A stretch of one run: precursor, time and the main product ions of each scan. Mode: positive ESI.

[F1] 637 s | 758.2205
strong (>30%): 221.0831 281.0506 429.0871 503.1071 758.2211
medium (5-30%): 177.0548 184.0739 282.0517 283.0509 314.2758 341.0215 342.0154 355.0686 356.0706 357.0647 415.0362 416.0342 430.0865 431.0830 504.1087 505.0999 506.1038
weak (<5%): 417.0361 476.0020 671.5153 725.5267 743.1933

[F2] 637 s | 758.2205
strong (>30%): 73.0462 147.0647 207.0313 221.0838 281.0502 282.0516 341.0169 342.0180
medium (5-30%): 100.0757 148.0679 184.0738 222.0833 223.0792 266.9961 267.9940 283.0505 284.0511 293.1903 324.9857 326.9648 327.9612 328.9620 355.0689 356.0721 357.0666 415.0379 416.0346 429.0893

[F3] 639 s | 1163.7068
strong (>30%): 215.1773 850.5150 1163.7147
medium (5-30%): 200.1366 1030.9650 1148.7629
weak (<5%): 671.0856

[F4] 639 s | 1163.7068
strong (>30%): 111.1141 177.1104 191.1425 1163.7084
medium (5-30%): 166.0826 485.2199 493.2596 835.5426 962.3105 1043.7679 1044.5443 1086.6561 1117.6805
weak (<5%): 497.1881 613.4750 817.4801

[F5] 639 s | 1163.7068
strong (>30%): 73.0634 97.1039 109.0658 133.0872 201.0375 256.1794 379.2477 397.2608 398.1989 483.2171 765.4693 777.4836 954.6951 1117.6924
medium (5-30%): 57.0693 275.1996 409.2213 559.4049 597.4852 657.4696 687.4826 703.0171 771.4831 851.4081 907.4592 982.6949 1074.7150 1163.7043

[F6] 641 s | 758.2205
strong (>30%): 73.0478 147.0673 221.0835 281.0515 282.0560 341.0196 355.0695 415.0356
medium (5-30%): 71.0865 75.0431 111.0458 148.0657 171.0614 175.0947 207.0301 211.0898 222.0871 266.9984 283.0504 326.9614 342.0158 343.0145 416.0388 429.0849 476.0034 503.1107 589.3257 639.4887

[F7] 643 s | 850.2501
strong (>30%): 73.0464 281.0531 341.0167 355.0698 356.0697
medium (5-30%): 86.0969 147.0647 148.0640 207.0332 223.0658 224.0644 266.9974 268.0012 268.9962 282.0525 283.0474 297.0856 342.0146 343.0115 344.0146 357.0680 358.0644 371.0991 400.9811 415.0291 430.0835 441.2325 793.4839

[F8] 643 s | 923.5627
strong (>30%): 923.5640
medium (5-30%): 367.2447 512.3730 537.2260 537.5065 539.2327 574.4142 598.3956 645.2687 645.3104 647.2747 751.5464 817.5795 818.5984 889.4516 905.8068
weak (<5%): 881.5330

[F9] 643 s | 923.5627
strong (>30%): 123.1157 135.1204 270.1749 308.1975 537.2245 645.2725 646.2664
medium (5-30%): 146.9818 149.0926 426.2812 445.1247 449.2618 534.3930 538.2292 540.2263 565.4343 585.3756 614.2554 615.2625 645.7831 647.2821 695.4895 715.5107 837.5093 849.5441 894.6975 923.5665
weak (<5%): 676.5312

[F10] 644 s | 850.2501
strong (>30%): 355.0678 371.1009 373.1003
medium (5-30%): 153.0519 221.0843 223.0613 224.0637 225.0598 281.0494 297.0802 298.0884 341.0788 356.0737 357.0696 372.1007 389.1079 429.0886 430.0852 431.0824 432.0987 445.1181 446.1206 447.1158 448.1083 503.1025 505.1050 520.1334 716.4614

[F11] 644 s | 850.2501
strong (>30%): 147.0640 223.0630 281.0496 341.0153 342.0144 355.0689 356.0692 429.0862
medium (5-30%): 73.0457 74.0489 85.0273 148.0625 161.0939 184.0731 207.0297 210.0282 224.0592 225.0581 267.0019 279.1532 283.0448 343.0122 344.0136 357.0640 358.0712 373.0949 492.5947 771.5367

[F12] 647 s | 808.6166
strong (>30%): 86.0950 184.0733 187.1466
medium (5-30%): 57.0688 69.0334 95.0472 95.0838 112.0736 146.9830 165.1627 185.0734 249.1103 269.2227 297.1803 326.2755 400.0865 465.3805 579.4590 602.3650 603.5330 625.5048 700.4741

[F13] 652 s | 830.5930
strong (>30%): 184.0727 830.5919
medium (5-30%): 211.2447 404.3235 443.4554 496.2031 506.4315 632.4540 698.5358 771.5247 786.6092 786.6453 815.5709
weak (<5%): 429.8619 746.5593

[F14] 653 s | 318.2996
strong (>30%): 256.2620 318.3027
medium (5-30%): 95.0839

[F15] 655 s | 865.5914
strong (>30%): 865.5984
medium (5-30%): 329.2246 358.1713 391.3137 397.2667 522.4589 523.3921 595.4784 649.6077 651.3716 833.6349 847.5842 848.5804 849.6842
weak (<5%): 822.5750

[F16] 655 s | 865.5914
strong (>30%): 111.1150 197.0759 411.1944 557.1880 697.4438 715.4722 777.5140 800.5924 833.6036
medium (5-30%): 306.2256 379.3359 393.2693 599.4925 646.3702 698.4435 831.5685 847.5841 848.5935 862.1176

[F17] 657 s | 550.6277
strong (>30%): 550.6240
weak (<5%): 57.0703 239.2033 255.2276 268.2640 313.1797 328.3094

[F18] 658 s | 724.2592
strong (>30%): 135.0596 197.0762 271.0949 284.0986 297.2739 343.0692 345.1143 346.1156 347.1123 417.0799 419.0876
medium (5-30%): 105.0692 194.0531 249.2571 267.0022 272.1032 283.1013 333.1101 334.1116 395.3837 401.0458 406.0925 407.1312 408.1402 423.2662 479.1031 551.5103 577.5161

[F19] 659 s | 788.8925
strong (>30%): 85.0999 730.4495 788.8896
medium (5-30%): 331.3163 419.0801 480.1049 482.0956 494.3886 703.5361 716.6258 720.6309 730.4876
weak (<5%): 591.3518 719.4741

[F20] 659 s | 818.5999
strong (>30%): 184.0728
medium (5-30%): 163.1449 179.1043 253.9302 355.0674 423.3249 535.2963 622.3907 738.5070 769.6467 774.5233 818.5938

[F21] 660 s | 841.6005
strong (>30%): 71.0844 86.0958 146.9787 629.3007 693.3480 784.5339
medium (5-30%): 474.1086 495.4000 683.5231 708.3359 775.5483 783.5337 841.6085
weak (<5%): 262.1243

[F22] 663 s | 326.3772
strong (>30%): 85.0989 100.1127 147.1145 247.1434 326.3772
medium (5-30%): 257.1128

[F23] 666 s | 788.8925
strong (>30%): 788.8903
medium (5-30%): 73.0267 113.1186 184.0775 197.0766 311.1999 342.1251 553.4221 571.3448 602.5247 620.3547
weak (<5%): 381.3080 445.4987

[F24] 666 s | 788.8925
strong (>30%): 67.0526 184.0706 219.2068 243.1440 291.1884 367.2980 581.2406 586.3014 643.4757 701.5149 714.5214 788.8970
medium (5-30%): 133.0885 157.0455 267.0003 411.8246 511.3490 536.6044 731.4355 741.5549
weak (<5%): 601.5399

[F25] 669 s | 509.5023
strong (>30%): 95.0828 253.2666 254.2496 271.2727 283.2815 299.3045 509.5064
medium (5-30%): 97.1003 113.0579 203.1068 229.1788 239.9099 243.2363 272.2815 273.2623 276.2742 281.2930 283.2591 327.1988

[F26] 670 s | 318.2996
strong (>30%): 57.0712 256.2635 257.2657 318.2978
weak (<5%): 256.7399

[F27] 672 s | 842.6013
strong (>30%): 524.3423 783.5254 842.5997
medium (5-30%): 124.1210 197.0759 369.3530 470.3022 577.5059 593.0516 659.5346 671.4836 677.4088 762.5496 784.5356 828.6013
weak (<5%): 707.3570 827.5857

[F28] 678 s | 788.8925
strong (>30%): 788.8965
medium (5-30%): 58.0648 130.1577 184.0724 232.2060 451.4012 542.3762 573.4057 647.4468 730.1804
weak (<5%): 369.0180 521.3398 755.7595

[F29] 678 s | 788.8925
strong (>30%): 55.0533 133.0883 143.1200 163.1128 184.0725 197.0806 215.1773 217.1951 484.4224 561.4872 788.8957
medium (5-30%): 215.2558 487.5020 492.3857 517.3820 536.6121 599.4238 718.9988

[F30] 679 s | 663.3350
strong (>30%): 311.2933 495.2629 544.3849 663.3389
medium (5-30%): 169.0463 201.1257 272.1369 293.1541 351.1489 354.2101 383.1434 440.2058 449.2803 543.3956 613.6132

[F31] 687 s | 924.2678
strong (>30%): 73.0457 147.0649 223.0612 266.9989 281.0497 341.0171 342.0196 355.0702 356.0701 357.0647
medium (5-30%): 58.0722 147.1159 207.0318 221.0840 226.0620 238.0840 265.1905 269.0052 282.0551 297.0853 299.1999 343.0092 371.0995 372.1002 379.2114 429.0878 445.1165 576.5063

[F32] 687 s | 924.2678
strong (>30%): 73.0461
medium (5-30%): 74.0489 79.0535 94.0372 147.0646 207.0323 224.0633 266.9973 267.9974 281.0498 341.0196 355.0692 356.0677 357.0643
weak (<5%): 71.0863 117.0885 223.0673

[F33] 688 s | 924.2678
strong (>30%): 341.0157 355.0696 356.0692
medium (5-30%): 73.0473 147.0639 165.1249 223.0637 266.9973 267.9984 268.9935 281.0501 282.0507 283.0543 342.0146 343.0148 357.0702 371.1027 372.1018 374.1020 415.0350 429.0868 430.0876 431.0894 445.1187
weak (<5%): 109.0639 159.1121 266.2532

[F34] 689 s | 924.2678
strong (>30%): 355.0697 371.0993 372.0976 373.0993 429.0866 430.0888 445.1199
medium (5-30%): 73.0471 74.0978 143.1160 167.0511 223.0634 281.0506 283.0451 297.0821 341.0142 356.0699 374.0975 431.0837 446.1158 447.1145 448.1212 503.1088 505.1064 519.1298 628.4647 652.1572 892.2270

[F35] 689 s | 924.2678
strong (>30%): 281.0509 341.0165 355.0683
medium (5-30%): 73.0465 147.0660 149.0606 207.0325 223.0628 266.9991 268.9964 282.0518 283.0514 297.0832 310.1372 342.0167 343.0104 356.0718 357.0705 358.0676 371.0982 372.1023 429.0855 430.0907 431.0886
weak (<5%): 94.0765 268.9749 429.0470 491.0551

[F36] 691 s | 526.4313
strong (>30%): 89.0586 133.0854

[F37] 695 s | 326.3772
strong (>30%): 326.3803
medium (5-30%): 62.0593 235.6438

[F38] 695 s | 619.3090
strong (>30%): 59.0499 315.1925 619.3041
medium (5-30%): 149.1307 321.2487 354.2444 461.2956 605.4285
weak (<5%): 543.1876

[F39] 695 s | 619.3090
strong (>30%): 71.0867 215.1291 619.3100
medium (5-30%): 119.0852 499.3573 531.2497
weak (<5%): 500.4944

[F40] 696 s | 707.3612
strong (>30%): 143.1162 209.1493 707.3584
medium (5-30%): 364.2539 393.2547 634.5072

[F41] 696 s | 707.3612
strong (>30%): 147.0813 707.3582
medium (5-30%): 280.1403 367.2780 414.2350 458.3447 565.5448 591.4012 677.5336
weak (<5%): 147.1154 587.4088

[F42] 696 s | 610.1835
strong (>30%): 355.0695 356.0706
medium (5-30%): 73.0466 147.0646 221.0846 222.0862 223.0781 266.9991 281.0511 282.0527 283.0511 357.0687 358.0661 400.9875 489.0576
weak (<5%): 610.1805

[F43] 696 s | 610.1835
strong (>30%): 73.0467 147.0650 221.0850 266.9989
medium (5-30%): 133.1005 148.0648 222.0901 223.0799 265.0149 267.9988 268.9944 281.0503 282.0474 283.0483 355.0715 357.0660 400.9841 401.9854
weak (<5%): 269.9915 326.9660 341.0200

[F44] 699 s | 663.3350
strong (>30%): 663.3330
medium (5-30%): 74.0947 284.2615 395.2736 495.2663 531.2488 577.2947 607.3879
weak (<5%): 551.3222 553.8069

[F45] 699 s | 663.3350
strong (>30%): 663.3339
medium (5-30%): 74.0949 158.1039 311.2919 440.2079 495.2625 543.3793 552.3195 583.3771 617.2958
weak (<5%): 185.0450 307.1072 309.1140 383.1385 439.2073 546.3947 608.3903

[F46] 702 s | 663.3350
strong (>30%): 663.3342
medium (5-30%): 89.0574 227.1966 283.1734 493.3986 551.3307 608.3906
weak (<5%): 185.1016 283.1973 493.3480 552.3508 553.0043

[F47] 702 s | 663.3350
strong (>30%): 311.2929 495.2588 497.2660 544.3931 663.3289
medium (5-30%): 191.0681 312.9875 439.1923 495.2837 496.2662 543.3713 551.3957 615.4821

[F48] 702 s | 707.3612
strong (>30%): 707.3611
medium (5-30%): 424.2683 660.5208
weak (<5%): 451.4269 672.5962

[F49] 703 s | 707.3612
strong (>30%): 299.1814 429.3241 500.3913 707.3601
medium (5-30%): 57.0712 154.0810 355.2599 384.3472 402.3130 425.2854 472.3683 495.3646 620.5012 691.6732
weak (<5%): 587.4119

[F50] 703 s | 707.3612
strong (>30%): 55.0164 95.0842 207.1742 283.2604 328.2971 474.3735 707.3610
medium (5-30%): 105.0721 147.1168 162.0990 369.2569 407.2769 587.4257

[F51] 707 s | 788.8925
strong (>30%): 111.1164 478.2639 788.8926
medium (5-30%): 184.0733 205.0827 301.0355 493.3982 584.2593
weak (<5%): 478.3096 489.3545 491.3706 537.6124 608.5185

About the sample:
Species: Tunicata
MS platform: 6545 Q-TOF LC/MS
Preparation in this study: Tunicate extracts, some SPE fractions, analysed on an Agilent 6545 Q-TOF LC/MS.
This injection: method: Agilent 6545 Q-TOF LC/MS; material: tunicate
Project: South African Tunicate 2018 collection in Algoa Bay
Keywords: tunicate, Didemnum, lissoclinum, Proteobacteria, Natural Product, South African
